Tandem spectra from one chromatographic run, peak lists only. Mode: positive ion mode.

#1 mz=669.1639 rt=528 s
652.166	15
651.170	34
634.176	19
633.161	43
616.153	18
615.152	35
604.151	9
603.173	15
597.131	6
586.145	12
585.135	25
579.133	9
561.134	13
532.119	6
531.122	26
445.115	20
428.180	12
428.103	26
427.102	100
410.097	15
409.087	44
391.080	17
379.103	16
355.080	16
347.071	9
345.063	12
317.208	9
317.071	10
312.134	9
311.125	13
301.214	7
299.196	12
163.040	17
137.058	12
121.104	7
105.034	12

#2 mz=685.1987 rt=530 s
591.627	7
349.208	7
340.114	5
339.111	29
331.204	8
329.153	5
319.217	7
318.211	7
317.250	12
317.204	8
313.182	11
303.208	5
302.221	5
299.199	5
286.185	5
285.191	18
273.229	7
271.214	7
257.106	8
231.154	5
220.074	6
181.051	16
178.059	9
177.054	100
163.039	6
149.055	6

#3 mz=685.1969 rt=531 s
349.200	5
340.125	6
339.171	8
339.104	22
331.186	3
329.101	5
321.154	4
321.092	11
317.219	5
313.185	8
301.223	4
299.195	3
295.169	5
285.183	12
195.061	3
181.047	19
178.059	12
177.055	100
165.117	4
163.037	9
147.044	3
145.029	3
131.086	3
131.047	12
109.098	3
109.025	3

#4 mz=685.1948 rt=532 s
341.128	3
340.124	2
339.111	17
332.212	2
329.105	5
323.125	2
318.229	3
317.260	2
317.216	5
314.182	2
313.190	5
301.261	2
299.202	2
285.185	2
269.241	2
181.051	10
178.055	11
177.054	100
175.089	3
163.036	4
145.028	2
131.051	4
95.085	2

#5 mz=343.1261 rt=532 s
182.091	11
181.086	100
163.074	31
136.085	5
135.080	80
127.111	5
119.088	6
117.071	11
111.075	5
107.085	28
105.071	6
97.077	5
93.105	4
91.052	6
87.043	5
85.026	4
79.053	4
69.034	5

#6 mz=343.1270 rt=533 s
182.090	11
181.086	100
167.110	2
164.080	3
163.074	27
145.068	4
137.092	2
136.084	5
135.081	67
133.077	2
128.048	3
127.134	3
127.035	4
117.069	10
107.085	12
99.042	3
93.070	6
91.059	4
85.028	5
81.036	3
79.051	2
69.033	3

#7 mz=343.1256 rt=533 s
183.092	3
182.089	13
181.086	100
164.081	4
163.076	35
145.062	5
137.092	2
136.083	11
135.081	75
127.033	2
125.100	2
117.067	4
109.032	2
108.089	4
107.086	21
105.070	3
99.045	3
97.064	2
93.069	6
93.032	2
92.059	2
91.057	2
87.042	2
85.027	9
81.035	2
79.056	6
69.036	7

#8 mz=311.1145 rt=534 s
251.153	3
195.116	3
163.074	17
137.062	4
136.100	3
135.079	13
132.054	4
131.048	100
121.120	5
120.093	4
117.067	6
107.092	5
104.054	3
103.054	7
77.041	4
71.010	6

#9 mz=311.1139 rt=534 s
225.166	3
163.075	22
147.139	4
147.114	5
135.080	13
132.057	8
131.051	100
103.057	18
85.032	4

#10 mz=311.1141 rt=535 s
163.075	27
149.095	7
145.098	6
136.082	7
135.082	16
133.052	5
132.051	19
131.050	100
115.073	8
104.047	6
103.053	19
77.041	8

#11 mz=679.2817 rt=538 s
338.214	6
331.187	10
315.200	6
313.172	13
310.095	5
309.096	52
292.111	9
291.088	100
285.185	14
275.124	7
273.074	10
257.114	8
245.081	8
210.180	6
209.154	23
191.144	24
183.113	8
178.060	5
177.055	88
175.074	10
168.039	10
167.034	82
149.102	7
134.101	7
133.100	7
97.027	18
81.065	7

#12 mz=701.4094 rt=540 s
352.216	13
351.217	53
334.206	32
333.206	100
317.213	9
316.206	10
315.192	13
305.212	24
299.198	19
298.195	8
285.191	10
272.212	11
271.203	24
257.159	13
253.203	16
245.151	8
243.210	11
229.162	7
215.139	8
211.147	10
201.165	10
199.147	10
197.134	11
187.145	8
157.100	8
145.100	11
133.103	7
131.088	12
125.096	7
117.070	8
109.101	17
107.083	11
97.065	8
95.085	11
85.066	10
81.070	13

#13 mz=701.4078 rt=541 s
352.225	10
351.219	44
334.208	19
333.205	100
317.210	6
316.203	7
315.193	11
305.213	21
299.203	12
298.192	7
287.203	7
272.210	7
271.204	26
257.156	12
253.193	14
243.211	10
211.147	12
201.164	8
199.141	6
197.133	11
171.116	7
157.101	8
147.118	6
145.103	8
143.087	10
135.116	8
133.102	11
131.084	7
125.096	6
121.104	6
109.099	13
107.084	6
105.071	6
97.065	11
95.088	6
81.069	7

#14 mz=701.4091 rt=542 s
352.220	10
351.216	56
334.212	23
333.207	100
317.210	7
316.205	8
315.194	12
305.211	28
299.200	16
298.191	8
287.199	8
271.205	26
257.156	7
253.195	16
243.213	10
229.158	7
211.149	8
201.165	9
197.131	7
175.073	7
173.131	6
161.098	8
147.115	7
145.099	14
143.086	8
135.116	7
133.102	10
131.087	9
121.103	9
109.101	11
107.086	8
105.070	9
97.065	9
95.086	10
93.069	6
81.070	10

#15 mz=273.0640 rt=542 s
257.156	8
229.118	10
211.152	6
197.134	9
189.076	6
183.117	17
170.101	6
169.107	8
167.105	7
159.117	8
157.099	7
155.086	6
153.018	100
149.133	7
147.044	53
145.105	12
143.103	7
135.042	6
133.097	9
131.085	9
129.073	7
119.046	26
111.006	6
109.101	8
107.087	15
107.048	7
105.066	6
95.085	16
93.068	12
91.055	12
81.070	6
67.051	8

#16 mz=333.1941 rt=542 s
276.234	45
257.151	24
229.161	26
217.162	18
217.120	21
201.159	22
199.145	21
197.135	21
185.133	23
183.115	42
173.132	34
171.109	19
161.098	32
159.116	57
157.101	30
155.084	37
145.101	100
143.085	53
135.115	32
133.100	40
131.084	83
129.071	38
121.102	27
121.028	31
119.085	42
117.069	46
109.100	59
107.086	52
105.070	55
95.084	60
93.070	85
91.055	65
85.063	26
83.085	28
81.071	49
79.055	48

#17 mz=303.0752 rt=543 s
288.045	2
187.149	2
186.020	3
184.032	11
183.119	2
183.029	100
169.010	6
168.087	1
168.006	38
161.100	2
159.115	1
154.027	2
151.118	2
148.046	3
147.120	2
147.046	14
143.087	2
137.031	1
119.083	2
119.048	3
117.068	2
105.073	3
97.097	1
93.072	1

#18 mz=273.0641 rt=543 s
257.150	8
253.200	6
229.167	8
187.153	5
185.124	7
183.120	19
173.132	9
173.103	11
171.121	8
159.112	9
155.087	7
153.019	100
148.048	6
147.045	49
145.102	9
144.129	5
143.084	10
142.079	8
133.100	7
132.082	6
131.095	10
129.069	9
123.087	7
123.044	8
119.046	8
117.069	12
107.045	7
105.072	9
93.085	7
93.065	6
91.053	5
81.068	9
79.053	7

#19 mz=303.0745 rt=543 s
270.053	1
261.074	1
186.016	2
185.034	1
184.033	10
183.029	100
169.009	4
168.006	39
159.127	1
157.102	1
148.048	2
147.043	15
145.101	2
140.007	1
131.083	1
123.045	1
119.047	2
109.023	1
93.073	2
91.057	1

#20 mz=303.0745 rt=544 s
186.014	2
185.036	1
184.035	8
183.029	100
169.012	2
168.005	35
148.046	1
147.044	17
119.049	3
107.048	2

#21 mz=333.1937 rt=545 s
276.234	59
211.147	23
201.162	14
197.130	14
197.044	100
185.132	27
183.121	17
175.144	14
173.131	15
163.043	15
161.091	17
159.116	32
157.101	26
155.085	20
147.112	16
145.100	47
143.086	44
135.119	21
133.102	32
131.084	56
129.073	25
121.030	80
119.082	30
117.071	30
109.103	26
107.085	39
106.070	15
105.070	56
95.086	28
93.069	35
91.054	39
85.066	17
81.071	36
79.054	22
69.070	25
67.056	15

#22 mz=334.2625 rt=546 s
276.231	42
201.165	15
197.045	100
185.132	28
183.113	16
175.152	19
173.134	26
171.116	14
169.103	23
159.117	29
157.105	15
155.087	15
147.118	22
145.101	52
143.086	53
133.100	26
131.086	64
130.085	18
129.070	24
121.099	38
121.028	99
119.085	26
117.072	35
109.100	24
107.083	35
107.049	17
105.070	39
95.085	32
93.070	56
91.053	47
85.066	15
81.070	52
79.055	19
74.061	17
69.071	15
67.054	20

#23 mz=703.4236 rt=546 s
352.224	18
351.213	39
335.216	27
334.207	46
333.207	100
318.214	13
317.210	52
316.202	8
315.195	11
306.214	8
305.214	17
299.201	32
298.189	9
289.219	29
272.209	13
271.203	45
257.158	8
253.190	21
244.211	8
243.206	12
229.160	8
211.145	7
201.166	9
197.132	9
185.132	11
183.114	10
161.098	10
157.100	8
145.098	11
143.090	10
131.086	12
121.098	7
117.068	9
109.099	17
97.063	14
95.088	9

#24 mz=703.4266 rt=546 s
353.227	13
352.215	12
351.220	41
336.232	9
335.220	34
334.209	27
333.206	99
318.215	18
317.210	100
316.205	13
315.193	11
306.210	13
305.219	16
299.206	32
289.221	42
287.195	11
272.212	9
271.206	58
253.197	21
243.212	15
229.165	14
211.147	14
203.142	10
201.162	10
199.152	12
197.132	9
187.151	9
185.125	12
145.102	13
143.088	9
131.084	9
109.102	16
107.084	12
105.070	9
97.065	12
95.084	9

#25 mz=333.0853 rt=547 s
299.201	12
276.230	27
271.202	11
197.130	19
197.043	68
185.132	25
183.116	11
175.146	14
173.134	12
169.104	13
163.038	17
161.132	8
159.110	11
155.083	10
147.114	8
145.102	20
143.086	20
135.114	11
133.102	20
131.087	37
129.072	14
127.113	10
121.103	11
121.029	100
119.089	13
117.069	21
109.101	14
107.086	13
105.069	29
95.088	15
93.069	24
91.055	17
81.070	21
71.048	9
69.068	11
67.056	11

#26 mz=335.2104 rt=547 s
299.202	31
276.233	72
271.208	28
197.133	23
197.048	32
185.132	85
175.147	58
175.109	24
173.129	24
171.122	24
169.098	42
161.134	27
159.118	35
149.095	21
147.116	22
145.103	58
143.089	33
133.103	30
131.084	100
129.071	42
127.115	31
123.117	25
121.027	56
119.083	50
117.071	51
109.099	47
107.086	47
105.071	44
99.080	22
95.084	59
93.067	42
91.056	51
81.069	61
79.058	23
71.050	24
69.069	55

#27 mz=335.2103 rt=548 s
277.236	19
276.230	56
197.046	38
185.134	78
183.121	21
175.148	66
173.132	39
169.102	22
159.114	33
157.100	39
155.087	36
147.116	30
145.102	59
143.084	45
135.115	31
133.101	34
132.092	26
131.086	100
129.070	28
127.110	59
125.094	21
123.116	21
121.100	28
121.032	41
117.070	36
109.101	41
107.086	54
105.070	36
99.084	20
95.084	22
93.069	24
91.055	33
81.069	46
79.056	23
71.048	28
69.068	20

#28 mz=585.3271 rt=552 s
294.182	5
293.175	29
277.170	2
276.167	16
275.164	100
257.154	11
248.174	6
247.170	30
245.152	2
230.161	7
229.159	43
219.169	3
218.160	2
217.155	3
212.151	4
211.149	19
202.168	4
201.164	25
185.134	3
183.119	2
171.114	2
159.117	4
145.106	4
143.082	2
133.099	4
131.084	5
129.073	3
119.086	3
117.068	2
105.070	3
97.062	2
95.085	2
93.077	2
85.064	3
81.070	3
71.048	3

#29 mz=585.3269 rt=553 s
294.175	5
293.177	37
276.169	20
275.164	100
258.149	3
257.155	9
248.172	9
247.281	2
247.171	31
230.159	10
229.159	42
219.171	5
218.172	3
217.159	5
212.151	4
211.147	21
202.169	2
201.164	26
199.147	2
185.133	3
183.117	2
169.102	2
163.116	2
161.087	2
159.117	2
155.086	2
149.090	3
145.104	7
133.102	3
131.084	2
129.066	4
119.089	2
105.071	3
91.052	2
85.062	3
81.069	3

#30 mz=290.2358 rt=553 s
272.235	4
234.218	4
233.211	10
232.206	100
222.184	3
199.162	2
187.146	3
175.151	2
171.109	2
163.113	4
162.128	4
161.131	3
157.105	3
149.133	3
148.112	10
145.099	8
143.083	3
135.120	4
133.099	5
131.085	5
122.096	14
121.097	6
119.072	3
117.069	3
111.118	2
109.100	6
107.086	4
105.071	6
100.075	12
96.095	2
95.086	6
93.070	3
91.053	3
81.071	8
80.053	3
69.071	10

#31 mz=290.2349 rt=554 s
272.238	4
233.211	16
232.205	100
222.187	2
188.153	2
185.136	3
178.228	2
177.162	4
173.131	2
161.128	3
159.121	3
150.127	3
148.116	4
147.121	3
146.103	3
145.100	5
135.114	4
133.102	2
131.087	4
122.096	12
121.099	6
120.082	2
119.093	2
117.067	2
109.107	4
108.085	2
107.084	6
105.069	4
101.077	2
100.077	10
95.089	4
94.066	3
93.069	5
81.072	4
80.052	3
69.071	7

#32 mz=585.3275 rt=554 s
294.173	6
293.173	37
276.168	16
275.164	100
257.149	12
248.175	8
247.172	38
245.150	3
230.161	7
229.159	31
219.174	7
217.158	3
212.148	3
211.149	20
202.165	6
201.163	28
201.125	4
199.148	3
185.132	5
169.102	4
161.091	3
159.114	3
155.084	6
147.086	2
145.099	10
143.086	3
133.100	3
131.084	4
129.073	3
117.073	3
109.104	2
105.072	4
95.083	3
85.063	4
81.069	3
71.048	3

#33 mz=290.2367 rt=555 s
272.236	3
233.207	16
232.205	100
203.184	3
201.163	3
190.167	3
189.164	3
187.143	5
176.154	3
162.134	3
159.119	3
148.112	7
147.118	4
145.101	3
135.118	2
135.094	2
133.101	4
131.085	3
122.097	13
121.100	8
120.094	2
119.083	5
114.090	2
109.099	4
107.086	3
105.071	5
100.077	13
95.085	7
94.066	3
93.068	4
91.055	3
83.086	3
81.073	2
80.050	3
69.070	6
67.052	2

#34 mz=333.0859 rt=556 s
257.146	22
229.160	19
211.148	20
197.045	100
189.089	15
183.030	72
177.053	24
173.130	16
171.115	24
169.102	43
163.039	17
159.116	28
157.103	23
155.087	17
145.100	45
143.088	31
135.118	16
135.046	20
133.100	34
131.085	33
129.070	15
123.044	18
121.101	29
121.029	61
119.084	23
117.067	26
107.085	26
105.070	45
97.062	19
95.087	50
93.070	37
91.054	51
83.050	17
81.071	44
79.053	37
69.069	25

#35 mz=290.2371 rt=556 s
272.234	5
233.211	20
232.207	100
211.143	3
208.210	3
191.175	3
190.160	3
189.158	3
187.167	6
173.136	3
164.142	3
157.102	4
150.125	5
149.054	4
147.115	3
147.077	3
145.103	6
143.079	3
135.120	6
133.103	3
131.088	4
122.098	13
121.098	4
114.095	3
109.102	8
107.088	3
105.070	7
100.076	11
95.085	8
94.067	3
93.068	9
81.069	4
79.051	3
72.043	3
69.069	8
67.052	3

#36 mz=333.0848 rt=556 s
257.153	6
211.143	6
198.052	9
197.044	72
185.132	8
184.038	10
183.116	6
183.030	100
178.057	6
177.055	39
171.117	10
169.102	10
168.007	22
163.037	13
159.118	5
157.101	6
155.087	6
145.106	8
145.030	12
143.086	9
135.045	5
131.087	13
129.070	8
121.030	16
117.070	10
109.102	8
107.089	6
105.070	8
97.064	6
95.087	10
93.069	8
91.053	14
83.049	15
81.070	6
79.055	5
67.054	5

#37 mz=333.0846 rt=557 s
198.048	5
197.044	61
195.121	2
184.032	11
183.028	100
182.022	4
178.059	3
177.055	30
171.113	3
169.102	3
169.009	4
168.005	20
163.038	8
159.114	2
155.086	2
150.067	3
149.059	2
145.099	4
145.028	13
143.085	2
136.013	2
131.084	4
129.070	2
121.101	2
121.028	9
117.067	2
117.034	2
109.099	2
107.085	2
105.070	2
95.085	4
93.071	2
91.053	4
83.049	13
81.069	3
79.054	2

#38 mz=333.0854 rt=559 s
209.044	2
198.048	6
197.045	76
186.016	1
185.037	1
184.032	9
183.029	100
182.021	7
181.049	1
178.058	4
177.055	30
169.012	3
168.005	21
164.012	2
163.041	9
150.068	3
149.062	1
146.030	1
145.029	12
137.059	3
129.069	1
122.032	1
121.027	4
117.032	2
95.084	1
83.049	4

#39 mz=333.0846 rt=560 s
318.073	1
291.084	1
199.050	1
198.047	6
197.045	79
186.017	1
185.036	1
184.032	10
183.029	100
182.020	6
178.058	3
177.055	27
169.011	4
168.006	19
165.015	1
164.041	2
164.009	2
163.040	9
151.074	1
150.068	3
146.030	1
145.028	13
143.086	1
137.060	1
136.012	2
135.040	1
121.029	5
117.033	2
83.049	2

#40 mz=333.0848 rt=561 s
318.074	1
209.044	3
199.055	1
198.049	8
197.126	1
197.044	74
186.018	1
184.031	9
183.029	100
182.021	6
178.060	4
177.055	31
171.118	1
169.008	3
168.005	27
164.016	2
163.039	10
153.055	2
151.074	1
150.066	4
146.029	1
145.029	13
137.061	4
137.023	1
136.014	2
135.044	1
121.031	3
117.035	2
91.055	1
83.051	2

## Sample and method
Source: Eremophila platythamnos
MS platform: micrOTOF-Q II
Study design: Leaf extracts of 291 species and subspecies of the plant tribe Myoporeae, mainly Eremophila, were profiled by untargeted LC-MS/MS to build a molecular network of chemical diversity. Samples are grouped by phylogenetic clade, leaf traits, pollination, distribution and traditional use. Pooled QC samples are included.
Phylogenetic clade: h
Material: leaf extract
Setting: eremean
Study: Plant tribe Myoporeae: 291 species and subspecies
